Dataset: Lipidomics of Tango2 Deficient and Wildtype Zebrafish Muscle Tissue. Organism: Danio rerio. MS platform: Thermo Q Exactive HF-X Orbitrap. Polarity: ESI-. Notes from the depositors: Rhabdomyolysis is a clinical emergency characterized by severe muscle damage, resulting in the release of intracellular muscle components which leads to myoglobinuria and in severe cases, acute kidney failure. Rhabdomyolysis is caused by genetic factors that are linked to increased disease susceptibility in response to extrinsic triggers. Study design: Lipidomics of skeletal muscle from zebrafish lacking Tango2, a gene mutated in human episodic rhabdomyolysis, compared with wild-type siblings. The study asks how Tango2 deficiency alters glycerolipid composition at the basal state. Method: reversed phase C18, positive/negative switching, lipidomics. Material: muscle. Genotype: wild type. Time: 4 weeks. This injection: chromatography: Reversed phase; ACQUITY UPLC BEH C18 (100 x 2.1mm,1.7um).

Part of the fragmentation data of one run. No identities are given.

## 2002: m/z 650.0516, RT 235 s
213.015 18
215.923 33
240.252 3
367.021 5
387.025 4
435.024 10
436.030 10
650.051 100

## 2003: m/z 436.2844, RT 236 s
78.958 79
99.925 5
122.000 3
140.011 51
152.995 7
155.951 4
158.846 56
158.950 5
159.893 4
160.841 2
196.038 73
239.238 52
375.231 9
436.284 100

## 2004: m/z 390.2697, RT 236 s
60.927 1
79.956 5
80.964 2
106.980 3
124.006 3
130.087 4
150.816 1
324.291 1
350.989 1
370.991 1
390.269 100

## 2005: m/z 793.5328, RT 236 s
279.234 100
513.293 11
627.478 8
793.530 52

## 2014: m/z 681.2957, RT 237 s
78.958 100
125.872 11
126.880 21
143.011 22
213.013 40
216.165 21
216.190 65
285.128 14
403.090 27
404.095 28
452.038 49
453.033 62
653.298 22
681.304 60

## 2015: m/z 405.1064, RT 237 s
125.872 26
126.880 65
127.870 7
128.877 15
157.862 5
196.886 1
216.021 8
216.046 1
269.249 5
279.234 3
301.702 2
364.995 3
385.008 4
405.106 100

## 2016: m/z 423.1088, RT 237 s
144.871 2
145.889 5
146.898 3
152.995 4
161.894 7
162.893 100
216.020 7
301.708 3
402.982 2
423.108 54

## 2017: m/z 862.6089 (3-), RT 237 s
215.442 100
387.025 8
393.579 10
905.440 8
1141.981 8
2294.803 11

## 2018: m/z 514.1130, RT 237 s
96.959 12
98.118 5
125.873 42
126.880 18
155.883 9
157.036 5
157.862 11
245.997 6
288.292 41
289.297 19
292.121 5
405.107 100
455.066 5
478.140 9

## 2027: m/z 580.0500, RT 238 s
203.953 1
215.841 9
295.264 3
344.135 1
367.036 8
491.042 1
559.038 3
560.040 2
580.050 100

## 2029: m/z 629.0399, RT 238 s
91.905 2
154.959 1
182.937 1
216.249 3
216.275 12
240.941 2
541.024 2
609.039 2
629.039 100

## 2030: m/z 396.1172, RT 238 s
96.960 3
99.925 38
115.920 5
116.928 8
118.899 100
119.907 3
134.893 4
135.902 21
216.250 22
216.276 3
263.307 3
301.703 3
360.141 17
396.115 26

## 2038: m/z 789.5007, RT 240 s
96.959 9
174.963 4
177.164 4
231.212 8
256.017 4
275.168 6
275.202 100
299.060 4
397.776 4
402.131 3
513.290 18
569.529 4
722.271 4
789.500 64

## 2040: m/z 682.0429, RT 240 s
60.926 9
78.958 30
126.880 8
128.877 15
143.011 20
213.015 35
239.012 8
301.709 11
403.090 10
404.095 19
405.088 55
453.033 100
650.053 9
682.043 42

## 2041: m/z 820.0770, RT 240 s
60.924 26
112.048 13
374.208 14
391.820 13
431.245 14
564.739 17
608.808 16
702.985 16
820.067 100

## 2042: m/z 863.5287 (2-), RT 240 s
124.530 39
196.525 35
213.015 40
367.014 39
435.021 100
703.041 47
1121.055 36

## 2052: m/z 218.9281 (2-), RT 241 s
127.870 3
129.866 7
160.842 100
170.987 5
174.989 12
175.037 4
178.992 10
184.875 3
190.992 4
198.983 8
198.999 11
201.834 8
202.886 4
216.055 20

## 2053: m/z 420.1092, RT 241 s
141.868 15
142.891 5
158.893 8
159.893 100
160.892 9
216.240 8
216.267 6
420.109 54

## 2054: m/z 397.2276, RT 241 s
96.959 34
99.925 4
100.925 2
118.899 8
119.899 6
120.896 4
122.975 2
216.249 10
335.335 5
356.988 3
361.144 3
376.993 3
379.322 6
397.227 100

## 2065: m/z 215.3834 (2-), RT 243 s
60.829 3
60.832 3
122.893 3
125.872 100
126.880 9
128.995 3
153.129 3
157.863 31
166.992 9
170.871 4
171.102 3
182.859 17
194.988 16
195.008 3

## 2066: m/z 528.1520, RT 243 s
59.942 2
78.958 2
125.872 67
126.880 33
127.869 13
128.877 6
141.867 10
155.883 6
157.863 14
159.878 3
168.891 7
315.756 2
455.121 100
467.334 3

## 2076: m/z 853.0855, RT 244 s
72.013 9
140.116 10
145.173 10
213.014 30
334.118 9
402.453 12
499.019 11
853.091 100

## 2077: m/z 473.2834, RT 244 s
98.056 1
205.160 3
216.066 10
217.780 1
266.198 1
432.992 1
452.980 1
457.254 3
473.283 100

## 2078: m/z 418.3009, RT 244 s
79.956 3
80.964 2
106.980 2
124.006 3
156.894 5
158.892 5
162.839 1
204.024 1
216.064 8
274.214 1
330.983 1
398.995 1
418.300 100

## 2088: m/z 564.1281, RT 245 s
61.996 6
125.872 64
126.880 34
141.867 13
155.883 9
157.863 14
159.879 5
168.891 11
301.707 10
455.122 100
496.576 7
528.148 11

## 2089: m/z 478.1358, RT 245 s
78.958 3
125.872 49
126.880 23
140.011 3
141.868 5
155.883 5
157.863 14
168.891 7
196.038 4
215.785 16
215.811 3
281.249 46
405.106 100
478.136 4

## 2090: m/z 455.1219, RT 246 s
125.872 36
126.880 84
127.870 2
128.877 4
139.888 4
157.862 6
162.893 3
183.878 4
215.782 15
354.989 2
414.981 2
423.112 2
435.006 2
455.122 100

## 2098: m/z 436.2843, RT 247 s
60.927 4
78.958 77
122.001 4
140.011 53
152.995 7
158.846 24
160.841 2
166.026 2
196.038 72
237.224 3
239.238 52
375.232 9
416.987 2
436.284 100

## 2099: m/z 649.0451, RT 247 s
206.102 1
213.015 3
238.899 1
347.016 2
367.020 3
387.027 3
388.845 2
419.027 2
435.024 18
629.043 3
649.047 100

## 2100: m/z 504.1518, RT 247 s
60.929 5
125.872 49
126.880 23
127.869 5
128.877 3
141.868 9
155.883 8
157.863 11
159.878 3
168.891 8
197.894 2
279.232 2
307.265 5
431.122 100

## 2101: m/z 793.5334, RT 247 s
74.027 4
126.991 4
133.009 4
137.904 4
204.811 5
208.009 5
279.233 100
325.671 4
479.386 4
513.290 11
598.007 5
793.527 34

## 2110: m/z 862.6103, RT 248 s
60.929 100
74.920 39
213.015 83
301.705 96
347.169 45
385.147 42
432.235 40
482.514 43
530.531 47
701.701 84

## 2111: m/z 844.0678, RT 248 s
60.579 42
69.625 24
74.864 23
78.541 23
218.991 100
219.017 49
298.107 25

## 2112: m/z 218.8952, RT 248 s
129.866 16
132.990 16
160.842 100
170.987 23
174.990 52
175.038 33
178.993 41
184.875 10
190.992 26
198.981 41
199.000 47
201.835 34
201.879 11
202.887 11

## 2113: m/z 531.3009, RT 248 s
96.959 6
127.870 44
128.878 25
129.867 7
143.865 7
157.880 7
159.859 10
170.888 4
218.982 11
314.152 3
457.119 8
458.122 65
459.119 12
531.300 100

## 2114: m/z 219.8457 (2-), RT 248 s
129.866 1
159.893 1
160.842 16
166.866 1
184.876 1
201.834 2
201.880 1
202.886 1
219.846 100

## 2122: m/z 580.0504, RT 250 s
60.930 1
60.933 1
215.035 6
215.060 2
295.266 2
367.036 6
491.043 1
520.339 1
540.041 1
559.037 2
560.042 2
580.050 100

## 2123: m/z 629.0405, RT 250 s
100.904 2
116.005 2
142.962 2
217.016 13
262.987 2
523.058 2
609.035 2
629.039 100

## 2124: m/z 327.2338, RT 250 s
59.013 29
67.054 3
107.085 3
121.101 3
135.117 3
149.133 3
175.149 4
177.164 3
229.196 13
283.244 44
286.992 11
307.001 21
309.245 3
327.232 100

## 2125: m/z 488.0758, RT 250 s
125.873 3
126.880 2
160.842 100
219.096 2
453.104 3
488.077 20

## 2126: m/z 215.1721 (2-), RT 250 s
122.894 5
125.872 100
126.881 8
128.995 8
153.128 7
157.862 33
159.042 6
166.992 20
167.007 4
182.859 33
194.987 33
195.006 9
197.119 10
219.081 12

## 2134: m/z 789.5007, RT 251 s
56.061 10
60.926 24
96.959 12
275.203 100
494.863 11
513.288 24
789.500 73

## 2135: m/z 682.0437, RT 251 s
56.030 4
78.958 5
143.011 19
169.925 5
213.014 40
239.012 10
249.239 4
342.678 5
453.033 100
463.367 4
565.610 5
650.051 7
682.044 54

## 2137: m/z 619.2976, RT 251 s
60.927 9
75.934 3
78.958 45
132.879 3
205.161 5
267.116 15
285.126 4
321.110 3
351.174 57
514.714 4
619.297 100

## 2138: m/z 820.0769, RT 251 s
60.925 28
117.082 15
171.164 15
301.705 29
305.249 23
702.647 30
740.794 15
820.076 100

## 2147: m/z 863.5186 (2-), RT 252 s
177.407 49
213.013 58
219.090 85
219.115 100
270.701 43
273.133 51
303.273 47
306.997 50
435.022 94
459.037 47
580.050 47
650.046 65

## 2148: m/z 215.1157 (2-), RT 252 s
60.576 8
116.995 9
125.872 100
126.880 8
128.995 15
157.863 29
159.042 12
166.992 28
171.102 7
182.859 86
194.987 53
195.007 11
197.118 13
219.105 24

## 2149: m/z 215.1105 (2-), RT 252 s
60.804 11
125.873 100
126.881 9
128.995 13
153.128 10
157.862 34
159.042 9
166.993 32
175.000 7
182.860 79
194.988 50
195.007 18
197.118 13
204.601 6

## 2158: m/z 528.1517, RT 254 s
125.872 64
126.880 32
141.868 12
155.883 6
157.862 13
159.879 2
168.891 7
455.122 100

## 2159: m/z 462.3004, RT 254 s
60.926 3
60.929 3
78.958 82
99.925 4
122.000 3
140.011 48
152.995 6
160.842 14
162.839 3
165.922 3
196.038 70
265.254 32
401.248 8
462.300 100

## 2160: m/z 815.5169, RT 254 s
59.013 9
96.959 12
257.228 24
301.219 100
488.351 11
513.290 21
815.513 94

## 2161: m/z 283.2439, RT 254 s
60.926 2
60.928 2
65.038 2
107.085 2
115.054 2
214.992 3
216.988 5
223.001 2
229.194 2
234.999 3
242.988 4
262.991 6
265.181 2
283.242 100

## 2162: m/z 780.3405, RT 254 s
60.923 12
107.057 5
125.872 27
126.880 61
139.888 6
157.862 6
183.878 5
423.387 5
453.106 100
584.967 5
702.073 7
702.194 6
743.750 5
780.339 44

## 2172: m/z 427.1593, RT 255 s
60.927 6
79.956 4
80.964 11
84.937 4
99.925 100
100.933 48
115.920 79
116.928 44
160.842 4
164.071 5
220.991 2
386.999 3
406.963 8
427.154 11

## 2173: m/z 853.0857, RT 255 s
133.998 11
213.014 18
425.797 13
702.508 11
853.092 100

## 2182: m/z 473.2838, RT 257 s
144.871 4
145.890 6
146.869 2
146.898 4
161.893 5
162.893 76
203.895 3
205.160 3
219.089 6
392.981 2
452.994 2
457.253 2
473.284 100

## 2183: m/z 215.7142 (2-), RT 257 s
60.575 4
125.873 100
126.880 7
128.995 3
157.863 28
159.042 3
166.992 7
167.009 2
170.871 7
182.860 4
194.987 10
195.006 3
197.119 3
219.092 9

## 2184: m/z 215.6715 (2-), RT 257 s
122.894 3
125.872 100
126.881 9
153.128 2
157.863 28
159.043 3
166.992 5
170.871 4
182.859 5
194.988 10
195.006 3
197.118 3
219.073 4
219.098 4

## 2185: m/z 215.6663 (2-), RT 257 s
60.779 5
125.872 100
126.880 8
128.995 3
129.760 3
153.128 6
157.862 30
166.993 7
171.101 3
182.859 5
194.987 9
195.006 5
195.990 3
197.119 4

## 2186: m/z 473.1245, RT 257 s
103.919 4
143.864 4
144.871 8
145.890 9
146.898 6
161.894 9
162.893 100
203.896 4
205.160 5
302.781 2
412.991 3
432.996 3
448.745 3
473.123 44
